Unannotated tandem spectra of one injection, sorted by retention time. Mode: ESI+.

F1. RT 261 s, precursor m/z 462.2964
+++ (above 20% of base peak): 462.2952
++ (5-20%): 290.2853,308.2907,445.2890
+ (below 5%): 108.0448,109.1017,124.0129,155.0256,257.0355,313.2186,323.9815,342.3183,385.2325,387.1544,393.7142,396.8908,430.0499,431.3577

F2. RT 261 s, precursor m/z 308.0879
+++ (above 20% of base peak): 77.0443,95.0315,240.0985,274.0925,277.1344,285.0733,286.0742,303.0820,306.2217,308.0860
++ (5-20%): 136.9313,152.9445,170.9524,231.0715,260.1332,276.8351,282.1828,287.1292

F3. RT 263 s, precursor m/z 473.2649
+++ (above 20% of base peak): 313.2689,433.2336
++ (5-20%): 120.9635,136.9303,145.9957,415.2264,416.2338,433.1482,434.2326,449.1928,467.2007,470.2470,473.2672
+ (below 5%): 184.0678,334.3347,443.2396,463.2375,471.1629

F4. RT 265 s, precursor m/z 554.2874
+++ (above 20% of base peak): 155.0106,313.2767,413.2639,414.2693,415.2755,552.2716,554.2889
++ (5-20%): 310.8706,314.2750,393.2401,394.2385,413.2266,474.2871,496.3484,498.2499,500.2468,507.2369,536.6816

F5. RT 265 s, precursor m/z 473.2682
+++ (above 20% of base peak): 145.9911,313.2243,313.2771,415.2221,433.2299,473.2707
++ (5-20%): 164.0069,179.0502,195.0027,222.0240,252.9242,336.6625,434.2446,449.1973,452.2450,454.1956,467.1634,467.2177

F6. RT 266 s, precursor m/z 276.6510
+++ (above 20% of base peak): 95.0823,104.1076,109.1013,149.0112,169.0744,170.9164,184.0745,205.0178,224.1099,226.9397,239.2362,240.0308,251.9966,254.9919,256.0075,257.9434,271.1007,274.2730

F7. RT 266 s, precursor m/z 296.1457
+++ (above 20% of base peak): 81.0604,85.1018,90.9708,95.0850,104.1082,118.9166,161.0288,176.1265,184.0748,198.9666,214.9403,239.2366,256.0023,270.9638,277.1541,285.1340,286.1476,294.1493

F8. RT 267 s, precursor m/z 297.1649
+++ (above 20% of base peak): 81.0703,170.9102,184.0685,196.9277,208.9306,214.9402,240.0987,256.0046,274.0130,277.1520,285.1401,286.1662
++ (5-20%): 104.1052,140.0163,141.1651,165.0233,184.0414,252.9524

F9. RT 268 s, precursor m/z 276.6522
+++ (above 20% of base peak): 149.0191,158.0407,184.0705,185.0739,210.9728,213.9367,221.1034,239.2412,240.0973,244.9410,268.1581
++ (5-20%): 161.1337,170.9126,181.0305,182.0125,208.9253,228.9770,254.9570

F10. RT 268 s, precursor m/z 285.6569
+++ (above 20% of base peak): 85.1001,104.1022,124.9998,154.9392,157.0905,181.0216,184.0777,185.0807,192.9581,198.9752,212.0520,213.9502,216.9748,228.9764,243.9756,272.0276,276.1207,277.1537

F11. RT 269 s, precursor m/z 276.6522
+++ (above 20% of base peak): 81.0659,86.0971,95.0859,104.1105,152.9439,158.0290,158.0413,167.0461,170.9197,210.9665,228.9807,230.0005,235.1351,251.9815,252.9589,255.9984,257.0883,272.9988

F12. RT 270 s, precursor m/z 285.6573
+++ (above 20% of base peak): 85.1021,104.1020,112.9758,119.0702,131.0059,158.0391,159.0029,179.0017,184.0745,186.9268,190.9608,192.9532,196.9324,256.1194,258.9758,268.2834,276.7183,284.1405

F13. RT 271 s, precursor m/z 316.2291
+++ (above 20% of base peak): 83.0879,85.1021,95.0867,104.1060,116.0517,140.1123,171.0381,179.0201,203.0547,212.2337,256.0023,270.2239,274.0062,276.1321,285.1280,294.7063,299.1928,309.1111

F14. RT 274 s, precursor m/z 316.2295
+++ (above 20% of base peak): 149.0580,212.2431,255.9927,276.1346,312.0246,316.2281
++ (5-20%): 140.9712,168.0150,180.9832,252.9681,270.1757,270.2188,271.3362,279.1570,285.1441,286.1426,289.0657,299.1966

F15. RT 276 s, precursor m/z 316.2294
+++ (above 20% of base peak): 316.2306
++ (5-20%): 95.0863,101.0406,125.0035,160.0750,168.9653,212.2342,213.2402,239.2346,240.0159,256.0011,270.2224,271.2241,277.1628,284.8640,299.2054
+ (below 5%): 197.1869,226.9914

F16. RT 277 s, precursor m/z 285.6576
+++ (above 20% of base peak): 104.0994,112.9915,118.9186,136.9294,158.0391,170.9152,184.0775,198.0660,216.1034,243.2788,244.9923,254.9824,266.2469,267.8501,276.1007,277.1535,282.9276,284.1519

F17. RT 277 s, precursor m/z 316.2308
+++ (above 20% of base peak): 316.2304
++ (5-20%): 76.0220,116.0573,168.0149,184.0796,195.1932,212.2303,213.2448,227.1855,228.9814,240.0977,256.0059,270.2120,270.2319,270.2682,276.1373,294.1422,296.1500

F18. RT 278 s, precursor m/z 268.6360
+++ (above 20% of base peak): 104.1065,137.0003,154.9383,157.8923,166.0579,184.0726,213.9579,216.9756,244.0306
++ (5-20%): 105.0745,127.1141,139.0314,143.1414,167.0458,175.1463,185.1496,210.9720,236.9752

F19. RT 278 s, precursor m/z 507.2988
+++ (above 20% of base peak): 476.7709,486.2881,496.3450,507.2974
++ (5-20%): 104.1053,184.0698,210.9715,228.9824,339.2846,377.2685,396.3814,461.2606,475.2069,476.2166,477.2747,478.3268,485.7765,504.3049

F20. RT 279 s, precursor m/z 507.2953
+++ (above 20% of base peak): 104.1063,184.0716,475.2078,476.7698,478.3217,485.7721,496.3207,505.3099,507.2997
++ (5-20%): 190.9635,210.9743,228.9768,339.2102,356.0880,457.2025,459.2475,480.3248,504.2879

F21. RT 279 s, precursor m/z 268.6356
+++ (above 20% of base peak): 86.0970,104.1050,125.0667,136.0243,136.0663,136.9293,153.1591,154.9393,167.0412,170.9160,180.9946,184.0740,188.9229,213.9561,235.0943,244.9563,260.1309,265.2422

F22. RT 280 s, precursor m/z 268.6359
+++ (above 20% of base peak): 82.0242,104.1076,136.0598,146.9799,157.9765,158.0349,158.9352,167.0439,167.0854,172.9948,203.9908,208.9261,213.9537,228.9875,240.1035,249.1251,260.1348,267.1345

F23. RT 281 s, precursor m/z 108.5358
+++ (above 20% of base peak): 97.5136,98.5118,105.4953
++ (5-20%): 86.0026,99.5033,106.5173

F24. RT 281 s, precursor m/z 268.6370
+++ (above 20% of base peak): 79.0543,104.1050,121.0890,132.0012,139.0306,149.0073,149.1337,166.0608,184.0737,203.1418,208.9285,209.9430,211.9344,216.9765,221.1476,228.0057,240.0997,250.0914

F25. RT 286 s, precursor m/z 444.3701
+++ (above 20% of base peak): 85.0279,444.3665
++ (5-20%): 145.0479,199.0139,208.0041,275.1230,279.1115,386.1151,419.7920,427.0806
+ (below 5%): 121.0671,133.1029,183.0130,234.0173,249.8868,306.1129,361.9999,365.1190

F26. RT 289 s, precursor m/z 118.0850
+++ (above 20% of base peak): 116.0094,118.0845
++ (5-20%): 95.0079

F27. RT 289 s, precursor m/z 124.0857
+++ (above 20% of base peak): 124.0847
++ (5-20%): 79.0206,100.0315,113.9634,122.0074

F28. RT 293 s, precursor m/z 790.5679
+++ (above 20% of base peak): 184.0739,605.5516,606.5566
++ (5-20%): 83.0866,337.2743,341.3146,603.5323,604.5473,651.5419,786.6052,788.3977,788.6213
+ (below 5%): 186.0957,316.1707,605.4727,608.5601,622.6473,694.3119

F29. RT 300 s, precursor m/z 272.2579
+++ (above 20% of base peak): 170.9557,272.2553
++ (5-20%): 121.0283,147.0956,152.9870,154.9876,172.9551,197.0770,197.1338,206.9748,215.0760,229.0585,229.9911,235.1056,243.0857,254.2484,255.2434,266.9941

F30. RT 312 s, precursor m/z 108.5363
+++ (above 20% of base peak): 85.9666,87.0044,96.0090,96.0234,97.8525

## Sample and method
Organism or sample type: Mus musculus
Acquired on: maXis
Data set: CalTech murine model autism study
